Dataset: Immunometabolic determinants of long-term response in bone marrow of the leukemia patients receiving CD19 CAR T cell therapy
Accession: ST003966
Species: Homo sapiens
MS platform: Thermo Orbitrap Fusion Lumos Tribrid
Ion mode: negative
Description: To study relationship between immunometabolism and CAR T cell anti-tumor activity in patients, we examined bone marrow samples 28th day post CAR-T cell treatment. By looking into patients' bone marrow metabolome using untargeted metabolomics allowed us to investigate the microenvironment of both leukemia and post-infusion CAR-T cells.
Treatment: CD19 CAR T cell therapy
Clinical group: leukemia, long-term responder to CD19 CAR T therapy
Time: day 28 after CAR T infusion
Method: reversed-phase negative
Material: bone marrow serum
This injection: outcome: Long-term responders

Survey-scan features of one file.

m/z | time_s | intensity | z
421.0297 | 691 | 3.9e5 | -
407.0333 | 691 | 3.8e5 | -
521.0439 | 691 | 3.6e5 | -
480.3098 | 692 | 9.6e5 | -
571.4368 | 692 | 5.4e5 | -
853.5789 | 692 | 5.3e5 | -
417.0365 | 692 | 5.1e5 | -
210.9996 | 692 | 4.4e5 | -
263.0121 | 692 | 4.2e5 | -
599.0151 | 692 | 3.9e5 | -
378.9834 | 692 | 3.4e5 | -
538.9965 | 692 | 3.6e5 | -
306.9822 | 694 | 3.3e5 | -
286.9760 | 694 | 5.4e5 | -
581.2409 | 695 | 8.7e5 | -
1167.5192 | 695 | 8.3e5 | -
292.9847 | 695 | 6.0e5 | -
516.9934 | 696 | 3.6e5 | -
571.0413 | 696 | 3.5e5 | -
553.0319 | 696 | 3.4e5 | -
465.0550 | 696 | 3.2e5 | -
639.0289 | 696 | 2.9e5 | -
575.0537 | 696 | 2.9e5 | -
134.8946 | 696 | 1.3e6 | -
651.0275 | 696 | 3.7e5 | -
609.0182 | 696 | 3.2e5 | -
563.4316 | 697 | 1.5e6 | -
561.4140 | 697 | 9.2e5 | -
621.0384 | 697 | 4.1e5 | -
427.2163 | 697 | 3.7e5 | -
679.0223 | 697 | 3.6e5 | -
645.0194 | 697 | 2.9e5 | -
453.3954 | 697 | 9.5e5 | -
559.4728 | 697 | 5.3e5 | -
535.4004 | 697 | 4.0e5 | -
131.0350 | 697 | 3.7e5 | -
461.3640 | 698 | 9.2e5 | -
613.4454 | 698 | 5.4e5 | -
157.0506 | 698 | 4.0e5 | -
671.0353 | 698 | 3.4e5 | -
596.4963 | 698 | 3.0e5 | -
541.0509 | 698 | 2.9e5 | -
359.2076 | 699 | 5.1e5 | -
271.2278 | 699 | 3.7e5 | -
545.4211 | 699 | 1.1e6 | -
557.4575 | 699 | 1.1e6 | -
576.4716 | 699 | 9.2e5 | -
437.3638 | 699 | 7.8e5 | -
523.3770 | 699 | 7.6e5 | -
523.4365 | 699 | 7.1e5 | -
577.4821 | 699 | 6.0e5 | -
541.3875 | 699 | 5.1e5 | -
471.3465 | 699 | 4.1e5 | -
547.0587 | 699 | 3.4e5 | -
543.4038 | 699 | 3.3e5 | -
266.1512 | 699 | 3.3e5 | -
435.3483 | 700 | 1.0e6 | -
537.0385 | 700 | 2.6e5 | -
569.4775 | 700 | 6.6e5 | -
319.0191 | 700 | 3.9e5 | -
693.0367 | 700 | 2.8e5 | -
551.0156 | 701 | 3.7e5 | -
496.9871 | 701 | 2.8e5 | -
208.9843 | 701 | 2.6e5 | -
637.0335 | 702 | 3.5e5 | -
130.9290 | 703 | 3.0e5 | -
258.9814 | 703 | 3.7e5 | -
322.9771 | 703 | 3.6e5 | -
579.0090 | 703 | 3.3e5 | -
185.0030 | 703 | 2.5e5 | -
443.0338 | 704 | 3.0e5 | -
460.9871 | 704 | 2.7e5 | -
441.3952 | 705 | 1.4e6 | -
545.4212 | 705 | 1.4e6 | 1
306.9824 | 705 | 3.3e5 | -
599.0150 | 706 | 2.9e5 | -
344.9794 | 706 | 5.2e5 | -
131.0350 | 706 | 3.1e5 | -
645.0195 | 706 | 3.0e5 | -
596.4947 | 706 | 2.6e5 | -
280.9845 | 707 | 7.3e5 | -
571.4365 | 707 | 2.9e5 | -
665.0430 | 707 | 2.7e5 | -
450.9844 | 707 | 2.5e5 | -
451.3796 | 708 | 7.5e5 | -
515.4107 | 708 | 4.6e5 | -
263.0122 | 708 | 3.6e5 | -
575.0352 | 708 | 3.3e5 | -
709.0335 | 708 | 2.7e5 | -
531.0469 | 709 | 2.8e5 | -
132.9907 | 709 | 2.8e5 | -
504.9933 | 710 | 2.5e5 | -
539.4318 | 710 | 9.8e5 | 1
334.9771 | 710 | 2.4e5 | -
318.9825 | 711 | 6.7e5 | -
605.0054 | 711 | 3.0e5 | -
503.0339 | 711 | 2.7e5 | -
409.0298 | 712 | 3.4e5 | -
285.0165 | 712 | 2.6e5 | -
521.4210 | 712 | 1.5e6 | 1
